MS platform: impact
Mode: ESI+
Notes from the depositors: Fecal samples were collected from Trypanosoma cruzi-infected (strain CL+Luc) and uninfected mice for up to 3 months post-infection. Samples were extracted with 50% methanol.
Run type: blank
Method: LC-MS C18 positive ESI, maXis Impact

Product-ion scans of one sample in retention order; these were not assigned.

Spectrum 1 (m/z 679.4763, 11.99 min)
# M/Z	Relative intensity
677.406	999
677.331	64
676.455	126
675.947	157
662.453	71
641.936	60
631.414	79
613.410	63
612.911	78
612.423	91
583.396	79
555.374	68
554.867	68
554.368	174
525.846	68
525.365	89
496.827	63
496.332	59
467.807	78
438.286	138
351.223	103
270.978	74
243.946	77
226.950	81

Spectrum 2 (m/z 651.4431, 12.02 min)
# M/Z	Relative intensity
651.447	999
649.423	185
648.773	90
648.439	398
648.185	71
648.099	132
525.844	89
496.332	114
467.815	64
409.274	91
312.043	106
226.954	211
158.971	96

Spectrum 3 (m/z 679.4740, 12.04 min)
# M/Z	Relative intensity
677.412	999
677.230	58
676.447	109
675.959	75
670.454	75
641.436	124
612.926	77
612.417	89
583.401	57
563.380	104
554.880	73
554.376	60
525.860	123
505.340	57
496.330	93
467.319	74
447.292	73
409.773	78
409.270	74
389.253	59
380.253	68
351.230	73
226.953	55
176.067	75
158.971	62

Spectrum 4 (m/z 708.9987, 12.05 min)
# M/Z	Relative intensity
707.455	234
706.974	182
706.833	166
706.740	182
706.491	999
706.228	359
706.141	863
705.993	223
705.806	339
705.467	236
691.726	144
691.494	138
679.457	248
583.891	135
554.375	166
525.865	137
525.354	164
467.309	163
438.301	192
389.255	142
226.957	234
157.128	144
157.104	151
117.097	133

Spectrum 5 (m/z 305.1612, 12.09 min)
# M/Z	Relative intensity
305.160	999
303.144	87
212.240	57
91.061	104

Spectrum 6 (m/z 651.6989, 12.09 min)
# M/Z	Relative intensity
651.700	999
649.427	183
649.114	58
648.441	132
648.094	58
583.901	52
525.348	67
496.324	52
467.823	65
467.312	121
438.795	61
438.285	83
389.255	64
233.175	67
226.957	138
216.930	56
175.043	94
158.967	81

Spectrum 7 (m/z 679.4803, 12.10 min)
# M/Z	Relative intensity
677.970	92
677.410	999
677.319	117
677.223	125
676.463	94
675.948	225
662.705	130
621.425	108
612.921	132
584.398	134
583.896	216
583.400	148
554.383	162
525.355	259
496.337	208
467.817	139
467.315	322
447.292	120
438.295	146
435.287	106
409.272	207
380.247	181
351.224	105
226.959	208
216.929	95
158.969	213
157.106	113

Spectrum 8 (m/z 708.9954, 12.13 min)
# M/Z	Relative intensity
707.474	295
707.163	375
706.983	199
706.812	199
706.736	338
706.487	999
706.244	521
706.139	651
705.987	409
705.809	530
705.473	535
670.470	327
621.422	197
612.429	286
583.394	192
554.373	379
525.857	366
525.348	334
496.834	197
496.336	240
467.318	295
458.306	203
447.289	185
439.285	217
435.283	217
380.251	386
371.244	254
226.956	459

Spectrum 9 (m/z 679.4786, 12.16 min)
# M/Z	Relative intensity
677.976	117
677.409	999
677.277	133
677.212	181
676.459	128
675.943	112
662.454	173
642.449	126
612.408	173
583.900	169
583.403	164
554.378	330
525.856	163
525.357	292
505.344	106
496.837	137
496.333	254
493.339	149
467.813	135
467.311	406
438.785	157
438.296	247
409.274	243
380.254	137
226.957	188
216.927	136
175.138	149
158.971	157

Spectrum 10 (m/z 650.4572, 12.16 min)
# M/Z	Relative intensity
648.438	999
648.113	204
647.764	431
647.433	942
646.933	176
641.444	204
613.427	176
583.399	176
563.375	259
554.878	289
525.856	211
525.361	261
505.329	190
496.334	277
447.299	220
438.292	417
409.273	341
389.262	220
226.956	548
158.972	222

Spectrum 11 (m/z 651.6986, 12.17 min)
# M/Z	Relative intensity
651.701	999
649.449	153
648.794	75
648.433	94
648.097	49
622.423	55
612.921	56
612.416	68
583.387	55
563.380	70
554.882	53
554.380	99
525.350	134
496.330	97
467.814	45
467.318	78
447.292	70
438.800	51
438.295	81
409.269	114
380.752	48
380.245	68
313.203	64
226.956	132
216.925	51
158.969	57
117.096	45
90.982	78

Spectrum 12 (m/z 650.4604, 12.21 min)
# M/Z	Relative intensity
648.440	513
648.099	189
647.751	168
647.429	999
647.369	172
641.440	185
612.416	159
554.876	144
497.340	148
496.332	215
467.811	172
467.314	187
438.292	215
409.278	157

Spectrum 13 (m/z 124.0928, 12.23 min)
# M/Z	Relative intensity
124.093	999
122.103	246
121.093	75
120.088	58
108.074	48
107.068	95
83.067	324

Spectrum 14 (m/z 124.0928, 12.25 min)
# M/Z	Relative intensity
124.092	999
122.102	187
121.971	51
121.095	72
107.066	87
106.070	61
83.067	333
79.061	75

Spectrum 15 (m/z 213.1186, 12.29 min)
# M/Z	Relative intensity
213.118	999
173.098	131
172.092	38
146.089	58
145.086	26

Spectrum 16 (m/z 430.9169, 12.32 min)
# M/Z	Relative intensity
252.882	73
226.956	486
184.894	80
159.973	50
158.969	999
90.983	570
